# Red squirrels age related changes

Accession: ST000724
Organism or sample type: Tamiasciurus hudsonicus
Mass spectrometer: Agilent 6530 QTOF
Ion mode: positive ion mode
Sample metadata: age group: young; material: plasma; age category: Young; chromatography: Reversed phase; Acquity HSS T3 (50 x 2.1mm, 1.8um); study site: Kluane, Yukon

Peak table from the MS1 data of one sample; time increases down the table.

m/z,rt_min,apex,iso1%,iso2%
980.064,19.26,2.9e3,-,-
879.694,19.26,2.9e3,72,-
755.941,19.27,1.8e4,-,-
979.346,19.27,5.2e3,-,-
858.698,19.27,4.9e3,-,-
313.237,19.27,4.4e3,-,-
985.786,19.27,3.4e3,-,-
295.227,19.28,8.0e3,-,-
981.367,19.28,6.2e3,-,-
854.812,19.28,5.6e3,-,-
680.255,19.28,5.0e3,-,-
680.053,19.28,4.5e3,-,-
979.500,19.28,4.3e3,-,-
979.636,19.28,4.3e3,-,-
981.785,19.28,3.9e3,-,-
852.936,19.28,3.7e3,-,-
680.349,19.28,3.6e3,-,-
854.925,19.28,3.3e3,-,-
981.926,19.28,2.9e3,-,-
947.712,19.28,2.8e3,-,-
249.183,19.29,1.7e4,18,-
755.286,19.29,1.6e4,-,-
974.218,19.29,1.3e4,-,-
191.180,19.29,1.1e4,-,-
223.207,19.29,8.4e3,21,-
945.273,19.29,5.9e3,-,-
135.117,19.29,5.7e3,-,-
978.482,19.29,4.8e3,-,-
153.127,19.29,4.5e3,-,-
985.497,19.29,4.4e3,-,-
679.951,19.29,4.1e3,61,-
858.574,19.29,3.8e3,-,-
209.190,19.29,9.9e3,-,-
223.205,19.29,8.8e3,20,-
981.085,19.29,6.9e3,-,-
974.923,19.29,6.0e3,-,-
981.506,19.29,5.3e3,-,-
854.560,19.29,4.4e3,-,-
395.205,19.30,1.3e4,24,-
974.074,19.30,1.1e4,-,-
